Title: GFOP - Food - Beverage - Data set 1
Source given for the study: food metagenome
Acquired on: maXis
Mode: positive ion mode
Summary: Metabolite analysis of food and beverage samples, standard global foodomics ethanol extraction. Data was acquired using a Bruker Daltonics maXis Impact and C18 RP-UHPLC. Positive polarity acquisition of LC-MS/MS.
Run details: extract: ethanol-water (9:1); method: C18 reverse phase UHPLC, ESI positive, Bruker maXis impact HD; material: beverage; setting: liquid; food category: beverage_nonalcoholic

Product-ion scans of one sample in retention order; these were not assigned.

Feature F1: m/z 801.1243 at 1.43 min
120.0808 = 9
180.1026 = 34
181.1066 = 4
622.0289 = 100
623.0320 = 16

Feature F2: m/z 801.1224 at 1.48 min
120.0821 = 13
180.1016 = 40
181.1096 = 4
540.0081 = 2
622.0294 = 100
623.0377 = 13
624.0316 = 4

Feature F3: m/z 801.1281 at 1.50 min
120.0798 = 15
180.1021 = 31
181.1068 = 4
185.0413 = 4
622.0285 = 100
623.0276 = 13

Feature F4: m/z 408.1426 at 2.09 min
153.0430 = 8
166.0461 = 11
175.0503 = 9
194.0794 = 8
195.0852 = 9
204.0634 = 19
210.0760 = 10
217.0702 = 95
223.0676 = 8
232.0726 = 80
235.0804 = 25
241.0777 = 100
287.0689 = 12
320.1083 = 38

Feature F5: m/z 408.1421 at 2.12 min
144.0379 = 12
153.0423 = 8
166.0452 = 14
175.0513 = 13
194.0797 = 8
195.0885 = 13
204.0629 = 16
217.0702 = 84
223.0679 = 9
232.0728 = 75
235.0809 = 21
241.0773 = 100
287.0675 = 14
320.1070 = 30

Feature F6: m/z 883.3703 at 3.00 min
180.1021 = 18
235.1083 = 19
236.1112 = 2
245.0921 = 3
260.0924 = 6
263.1018 = 4
277.1184 = 10
295.1295 = 100
296.1334 = 17

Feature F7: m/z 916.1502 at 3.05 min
180.1023 = 36
235.1079 = 37
236.1118 = 5
245.0927 = 3
260.0916 = 14
263.1028 = 5
277.1190 = 12
295.1292 = 100
296.1327 = 16
351.0870 = 8
610.1685 = 4
622.0281 = 39
623.0307 = 6
627.1985 = 15

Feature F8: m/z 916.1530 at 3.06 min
180.1026 = 41
181.1065 = 7
235.1080 = 39
236.1117 = 5
260.0919 = 14
263.1023 = 6
277.1187 = 13
295.1290 = 100
296.1327 = 16
333.0767 = 4
351.0884 = 9
622.0294 = 37
623.0319 = 6
627.1987 = 14

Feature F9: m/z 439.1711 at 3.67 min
122.0232 = 6
143.0578 = 6
152.0720 = 8
172.0759 = 11
189.1036 = 9
217.1002 = 8
245.0942 = 7
277.1201 = 8
295.1080 = 100
296.1131 = 27
325.1168 = 8
355.1281 = 71
356.1332 = 16
403.1471 = 14

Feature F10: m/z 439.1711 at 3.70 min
120.0818 = 6
189.1031 = 14
200.0707 = 15
217.0967 = 6
245.0912 = 7
277.1191 = 6
295.1075 = 100
296.1081 = 14
325.1226 = 11
355.1278 = 48
356.1299 = 15
367.1248 = 6
385.1436 = 9
403.1451 = 12

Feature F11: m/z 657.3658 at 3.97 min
345.1418 = 2
657.3674 = 100

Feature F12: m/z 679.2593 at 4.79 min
384.1617 = 18
385.1565 = 6
402.1676 = 15
403.1747 = 5
679.2618 = 100

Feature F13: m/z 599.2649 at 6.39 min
142.9381 = 12
311.1276 = 100
312.1304 = 18
313.1253 = 4
599.2582 = 9

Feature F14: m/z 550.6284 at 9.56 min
298.3499 = 2
550.6284 = 100

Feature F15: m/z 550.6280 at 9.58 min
298.3504 = 3
550.6279 = 100

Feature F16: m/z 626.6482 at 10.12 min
125.9896 = 4
184.8936 = 4
190.9048 = 6
456.9933 = 5
457.9889 = 4
476.9936 = 4
477.9906 = 5
479.9960 = 4
540.0062 = 6
541.0056 = 11
542.0018 = 6
623.0297 = 100
624.0348 = 56
625.0392 = 8

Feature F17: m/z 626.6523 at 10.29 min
190.9042 = 12
393.9639 = 7
456.9901 = 7
477.0015 = 6
477.9958 = 7
540.0103 = 7
541.0161 = 9
542.0123 = 5
559.0150 = 7
560.0291 = 7
623.0341 = 100
623.3684 = 5
624.0333 = 80
625.0332 = 10

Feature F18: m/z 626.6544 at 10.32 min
190.8997 = 8
331.9494 = 4
393.9680 = 4
478.9984 = 7
541.0109 = 12
542.0023 = 10
623.0336 = 100
624.0322 = 92
625.0350 = 11

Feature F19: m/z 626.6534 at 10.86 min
190.9025 = 10
458.9868 = 5
541.0204 = 19
559.0215 = 10
622.0280 = 6
623.0352 = 100
623.3885 = 6
624.0333 = 86
624.3773 = 6
625.0376 = 11

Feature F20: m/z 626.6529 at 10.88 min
190.9033 = 12
476.9962 = 9
541.0050 = 19
559.0179 = 10
622.0240 = 6
623.0308 = 100
624.0338 = 78
624.3793 = 6
625.0317 = 10

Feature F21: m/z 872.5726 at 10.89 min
190.9042 = 6
872.5757 = 100

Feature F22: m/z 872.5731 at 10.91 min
87.0468 = 6
190.8983 = 9
870.1376 = 6
872.5750 = 100

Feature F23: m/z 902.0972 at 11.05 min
87.0433 = 3
417.2508 = 3
534.3322 = 4
902.0970 = 100

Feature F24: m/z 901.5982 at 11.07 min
87.0444 = 4
190.9016 = 4
258.1649 = 5
359.2068 = 4
475.2809 = 3
649.4053 = 4
765.4941 = 3
901.5961 = 100

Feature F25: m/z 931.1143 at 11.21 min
307.2648 = 6
707.4554 = 3
765.5020 = 4
928.1392 = 3
928.6445 = 4
931.1204 = 100

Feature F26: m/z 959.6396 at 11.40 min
87.0451 = 5
475.2885 = 4
649.4145 = 4
707.4579 = 6
957.1682 = 3
957.6470 = 3
959.6374 = 100

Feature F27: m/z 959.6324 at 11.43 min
591.3682 = 4
649.4007 = 4
765.4905 = 4
766.4907 = 4
957.6531 = 5
959.6365 = 100

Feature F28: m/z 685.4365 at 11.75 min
685.2384 = 1
685.4358 = 100
685.5645 = 1

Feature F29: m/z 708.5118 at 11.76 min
439.2129 = 7
495.2657 = 70
496.2721 = 15
497.2738 = 5
551.3303 = 84
552.3335 = 36
607.3917 = 100
608.3961 = 47
609.4058 = 7
663.4551 = 87
664.4516 = 42
665.4651 = 7
705.4749 = 6
705.8018 = 5

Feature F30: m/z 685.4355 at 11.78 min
685.4353 = 100
